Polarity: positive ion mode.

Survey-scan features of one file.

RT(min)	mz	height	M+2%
13.84	112.965	1.0e1	-
13.85	241.893	2.5e1	-
13.86	663.484	6.1e0	-
13.86	429.320	5.1e0	-
13.87	113.020	3.1e1	-
13.87	158.969	1.5e1	-
13.87	639.191	7.1e0	-
13.87	338.340	7.1e0	-
13.87	108.519	5.1e0	-
13.88	101.512	1.2e1	-
13.88	117.961	1.1e1	-
13.89	124.966	6.1e0	-
13.90	182.968	4.2e1	-
13.90	113.016	3.4e1	-
13.90	658.512	1.1e1	-
13.90	286.911	1.0e1	-
13.91	137.967	1.4e1	-
13.91	160.982	5.1e0	-
13.92	101.506	1.3e1	-
13.92	156.992	1.3e1	-
13.93	243.886	4.5e1	-
13.94	115.966	2.9e1	-
13.95	245.873	1.2e1	-
13.95	128.961	6.5e0	-
13.96	142.989	1.7e1	-
13.96	102.130	1.0e1	-
13.96	149.026	8.1e0	-
13.97	113.019	3.3e1	-
13.98	156.995	1.2e1	-
13.98	114.018	1.1e1	-
13.99	158.965	9.1e0	-
13.99	109.519	8.1e0	-
14.00	101.009	8.0e0	-
14.00	183.963	7.1e0	-
14.00	111.982	5.8e0	-
14.00	165.997	2.0e1	-
14.00	113.971	1.7e1	-
14.01	241.890	1.9e1	-
14.01	790.575	9.1e0	-
14.01	188.979	6.1e0	-
14.02	658.519	1.4e1	-
14.02	570.458	1.2e1	-
14.02	183.963	7.1e0	-
14.02	102.510	6.7e0	-
14.02	149.035	6.1e0	-
14.03	154.976	2.2e1	-
14.03	102.092	1.0e1	-
14.03	539.204	6.1e0	-
14.04	141.990	3.6e1	-
14.05	100.013	1.7e1	-
14.05	153.966	8.1e0	-
14.05	224.996	7.1e0	-
14.06	115.967	2.5e1	-
14.07	110.021	2.7e1	-
14.07	137.969	1.2e1	-
14.07	244.895	1.1e1	-
14.07	270.104	1.0e1	-
14.07	160.983	7.1e0	-
14.07	715.190	7.1e0	-
14.09	138.975	1.4e1	-
14.09	117.960	1.2e1	-
14.11	223.992	3.5e1	-
14.11	112.519	3.0e1	-
14.11	102.513	7.1e0	-
14.11	144.991	1.3e1	-
14.12	245.883	2.9e1	-
14.12	288.907	6.1e0	-
14.13	145.956	2.3e1	-
14.13	142.994	2.3e1	-
14.13	619.448	7.1e0	-
14.14	102.127	1.1e1	-
14.16	284.917	3.0e1	-
14.16	448.267	1.9e1	-
14.16	478.434	1.1e1	-
14.16	335.161	9.8e0	-
14.16	109.520	7.3e0	-
14.16	648.654	5.1e0	-
14.17	110.024	2.5e1	-
14.17	258.907	9.1e0	-
14.17	100.962	8.0e0	-
14.18	100.014	2.1e1	-
14.18	241.896	1.8e1	-
14.18	113.965	1.6e1	-
14.18	102.094	1.1e1	-
14.18	536.183	7.1e0	-
14.19	185.986	9.1e0	-
14.19	571.458	7.1e0	-
14.20	588.571	6.1e0	-
14.21	256.919	1.0e1	-
14.22	101.511	1.5e1	-
14.22	186.984	4.6e1	-
14.22	138.979	1.6e1	-
14.22	113.972	1.5e1	-
14.22	658.513	1.4e1	-
14.22	158.959	6.1e0	-
14.24	101.072	2.4e1	-
14.24	137.972	8.5e0	-
14.24	553.437	7.1e0	-
14.25	539.192	2.8e1	-
14.25	311.263	2.3e1	-
14.26	140.960	1.2e1	-
14.26	552.545	7.1e0	-
14.27	284.909	2.4e1	-
14.27	145.961	2.4e1	-
14.27	531.397	2.2e1	-
14.27	142.993	1.9e1	-
14.27	156.988	1.2e1	-
14.27	482.413	1.1e1	-
14.27	566.549	1.0e1	-
14.27	178.989	9.1e0	-
14.28	115.970	2.4e1	-
14.28	102.132	1.2e1	-
14.30	141.000	4.6e1	-
14.31	448.262	1.6e1	-
14.31	468.459	7.1e0	-
14.32	225.000	1.3e1	-
14.32	575.413	9.1e0	-
14.32	622.638	7.1e0	-
14.32	109.520	6.1e0	-
14.33	154.972	1.7e1	-
14.33	140.964	1.1e1	-
14.33	101.966	7.8e0	-
14.33	270.102	2.0e1	-
14.33	117.963	9.1e0	-
14.33	543.206	6.1e0	-
14.35	245.888	2.6e1	-
14.35	456.457	7.1e0	-
14.36	185.994	1.1e1	-
14.37	101.012	1.1e1	-
14.37	594.600	8.1e0	-
14.37	478.436	7.1e0	-
14.37	160.985	7.1e0	-
14.38	113.017	3.3e1	-
14.38	580.587	8.1e0	-
14.38	582.600	8.1e0	-
14.38	453.797	6.1e0	-
14.38	223.995	4.2e1	-
14.38	578.573	8.1e0	-
14.39	125.975	1.0e1	-
14.40	313.280	3.6e1	-
14.40	117.968	1.5e1	-
14.40	487.366	1.1e1	-
14.41	466.272	2.0e1	-
14.41	101.014	1.8e1	-
14.41	505.264	1.6e1	-
14.41	144.990	1.6e1	-
14.41	101.511	1.3e1	-
14.41	622.629	1.0e1	-
14.41	485.295	9.1e0	-
14.41	464.431	7.1e0	-
14.42	422.390	1.2e1	-
14.42	509.506	9.1e0	-
14.42	100.960	8.1e0	-
14.42	598.508	6.2e0	-
14.43	153.958	9.7e0	-
14.44	112.522	3.7e1	-
14.44	467.281	1.3e1	-
14.44	207.021	6.1e0	-
14.44	660.688	6.1e0	-
14.45	141.963	3.0e1	-
14.45	610.634	1.1e1	-
14.45	101.966	1.1e1	-
14.46	482.470	1.0e1	-
14.46	506.264	8.1e0	-
14.46	103.955	6.2e0	-
14.48	186.985	3.2e1	-
14.48	538.529	1.1e1	-
14.48	621.619	7.1e0	-
14.48	295.901	6.1e0	-
14.49	142.994	2.1e1	-
14.49	165.993	1.9e1	-
14.49	454.449	1.5e1	-
14.50	145.960	3.0e1	-
14.51	715.216	7.1e0	-
14.51	378.347	6.6e0	-
14.52	560.517	7.1e0	-
14.53	241.884	2.2e1	-
14.53	314.292	1.3e1	-
14.54	140.997	4.6e1	-
14.55	256.928	1.6e1	-
14.55	686.612	7.1e0	-
14.55	185.989	6.5e0	-
14.56	100.011	1.8e1	-
14.57	539.196	2.0e1	-
14.57	480.461	1.7e1	-
14.57	550.528	1.3e1	-
14.57	101.015	9.7e0	-
14.57	520.489	9.1e0	-
14.57	391.823	6.1e0	-
14.58	338.341	1.0e1	-
14.58	536.525	9.5e0	-
14.58	101.969	7.1e0	-
14.58	507.487	5.8e0	-
14.59	284.917	2.8e1	-
14.59	145.962	2.6e1	-
14.59	115.967	2.4e1	-
14.59	620.609	1.3e1	-
14.60	256.272	1.8e1	-
14.60	576.552	1.4e1	-
14.60	548.508	8.8e0	-
14.60	101.969	7.1e0	-
14.61	223.993	3.2e1	-
14.61	241.891	2.3e1	-
14.61	466.436	1.4e1	-
14.61	256.917	1.0e1	-
14.61	632.606	9.1e0	-
14.61	600.548	6.1e0	-
14.62	137.968	1.3e1	-
14.62	580.582	1.2e1	-
14.62	467.279	1.0e1	-
14.62	530.460	6.1e0	-
14.63	256.265	2.1e1	-
14.63	520.501	1.5e1	-
14.63	551.531	1.2e1	-
14.63	609.640	9.1e0	-
14.63	524.523	8.1e0	-
14.63	100.961	7.1e0	-
14.63	440.432	7.1e0	-
14.63	546.498	5.9e0	-
14.64	537.526	8.1e0	-
14.65	662.670	8.9e0	-
14.66	654.333	3.2e1	-
14.66	388.142	1.2e1	-
14.66	313.910	1.2e1	-
14.66	656.638	1.0e1	-
14.66	597.618	7.1e0	-
14.66	443.333	6.1e0	-
14.66	561.503	6.1e0	-
14.67	137.973	1.5e1	-
14.68	286.908	1.9e1	-
14.68	311.272	1.5e1	-
14.68	632.613	1.1e1	-
14.68	468.449	1.1e1	-
14.69	518.477	1.3e1	-
14.69	470.460	8.1e0	-
14.69	456.470	7.1e0	-
14.71	144.986	2.3e1	-
14.71	550.523	1.6e1	-
14.71	594.585	1.5e1	-
14.71	582.601	1.1e1	-
14.71	544.498	8.6e0	-
14.71	606.623	1.5e1	-
14.71	138.978	1.3e1	-
14.71	634.648	1.1e1	-
14.71	644.608	1.1e1	-
14.72	114.017	1.2e1	-
14.72	519.486	6.1e0	-
14.73	270.102	1.3e1	-
14.74	284.914	3.2e1	-
14.74	113.967	1.4e1	-
14.74	549.522	6.1e0	-
14.75	534.500	1.3e1	-
14.75	608.614	1.1e1	-
14.76	566.570	1.5e1	-
14.76	167.988	5.6e0	-
14.77	927.203	8.1e0	-
14.77	142.997	2.3e1	-
14.77	313.917	1.6e1	-
14.77	661.649	8.1e0	-
14.77	690.685	8.1e0	-
14.77	662.669	7.1e0	-
14.78	112.519	2.8e1	-
14.79	138.976	1.7e1	-
14.79	100.961	1.0e1	-
14.79	511.498	9.1e0	-
14.80	562.547	1.3e1	-
14.80	618.601	1.2e1	-
14.80	632.600	1.0e1	-
14.80	466.261	8.1e0	-
14.81	594.605	2.0e1	-
14.81	144.992	2.0e1	-
14.81	149.030	7.3e0	-
14.82	115.965	2.0e1	-
14.82	508.496	1.9e1	-
14.82	165.996	1.9e1	-
14.82	554.565	1.8e1	-
14.83	506.477	1.6e1	-
14.85	103.962	1.0e1	-
14.86	142.994	3.3e1	-
14.86	564.557	2.0e1	-
14.86	482.489	1.5e1	-
14.86	100.963	1.2e1	-
14.86	182.198	9.1e0	-
14.86	654.600	9.1e0	-
14.86	101.975	5.5e0	-
14.87	468.455	1.5e1	-
14.87	648.648	1.2e1	-
14.87	544.499	1.0e1	-
14.87	109.523	9.1e0	-
14.87	569.570	8.1e0	-
14.87	286.912	2.3e1	-
14.87	676.686	1.3e1	-
14.87	928.267	9.1e0	-
14.88	223.995	4.3e1	-
14.88	546.498	1.5e1	-
14.88	187.990	6.1e0	-
14.89	145.962	3.6e1	-
14.89	606.602	2.1e1	-
14.89	534.513	2.0e1	-
14.89	524.513	1.9e1	-
14.89	560.525	1.4e1	-
14.89	615.576	7.7e0	-
14.90	285.917	1.2e1	-
14.91	546.513	2.0e1	-
14.91	596.599	1.8e1	-
14.91	140.965	1.3e1	-
14.91	521.494	1.3e1	-
14.91	690.683	1.2e1	-
14.91	111.826	7.1e0	-
14.92	580.583	2.7e1	-
14.92	113.966	1.9e1	-
14.92	102.128	1.7e1	-
14.92	100.959	1.3e1	-
14.92	607.612	1.2e1	-
14.93	124.970	6.2e0	-
14.93	556.508	5.2e0	-
14.93	506.466	1.8e1	-
14.93	637.292	1.7e1	-
14.93	156.993	1.6e1	-
14.93	715.212	1.5e1	-
14.93	516.461	1.2e1	-
14.93	628.590	1.0e1	-
14.93	598.620	8.1e0	-
14.94	572.526	1.4e1	-
14.94	569.583	7.4e0	-
14.95	592.581	2.4e1	-
14.95	522.494	2.1e1	-
14.95	535.506	1.5e1	-
14.95	112.974	9.1e0	-
14.95	149.032	7.3e0	-
14.95	179.000	7.1e0	-
14.96	115.966	3.6e1	-
14.96	141.958	3.0e1	-
14.96	508.495	2.7e1	-
14.96	113.970	2.0e1	-
14.96	540.547	1.9e1	-
14.96	102.511	1.1e1	-
14.97	632.620	1.5e1	-
14.97	633.617	1.1e1	-
14.97	109.518	8.1e0	-
14.98	622.630	2.5e1	-
14.98	468.457	1.7e1	-
14.98	580.597	2.0e1	-
14.98	109.525	1.0e1	-
15.00	512.531	1.5e1	-
15.00	102.090	1.1e1	-
15.00	207.022	1.1e1	-
15.01	241.897	3.4e1	-
15.01	621.609	1.2e1	-
15.01	497.501	1.1e1	-
15.01	111.284	8.1e0	-
15.03	165.997	3.8e1	-
15.03	608.617	2.1e1	-
15.03	146.989	2.1e1	-
15.03	492.459	2.0e1	-
15.03	113.519	1.4e1	-
15.03	124.969	9.1e0	-
15.03	182.193	9.1e0	-
15.03	603.543	6.9e0	-
15.04	566.564	2.5e1	-
15.04	580.584	2.2e1	-
15.04	553.550	1.8e1	-
15.04	179.001	1.4e1	-
15.04	163.998	1.0e1	-
15.04	112.483	7.1e0	-
15.04	195.998	7.1e0	-
15.04	114.020	2.5e1	-
15.04	715.199	1.4e1	-
15.05	534.503	2.6e1	-
15.05	137.971	1.9e1	-
15.05	688.663	1.8e1	-
15.05	662.651	1.4e1	-
15.05	102.127	1.2e1	-
15.05	684.645	9.1e0	-
15.06	576.552	2.7e1	-
15.06	113.967	2.6e1	-
15.06	636.640	2.1e1	-
15.06	551.557	1.6e1	-
15.06	623.661	1.1e1	-
15.06	597.594	1.1e1	-
15.06	556.575	1.0e1	-
15.06	155.970	5.1e0	-
15.07	117.962	2.3e1	-
15.07	526.533	2.3e1	-
15.07	456.465	1.3e1	-
15.07	110.968	8.0e0	-
15.08	524.519	3.2e1	-
15.08	610.622	2.6e1	-
15.08	520.484	2.6e1	-
15.08	154.972	2.1e1	-
15.08	504.443	1.0e1	-
15.09	496.497	2.4e1	-
15.09	566.577	2.4e1	-
15.09	582.603	2.3e1	-
15.09	512.522	2.2e1	-
15.09	605.577	1.2e1	-
15.09	112.968	1.4e1	-
15.10	146.983	2.6e1	-
15.10	494.809	2.0e1	-
15.10	498.496	1.9e1	-
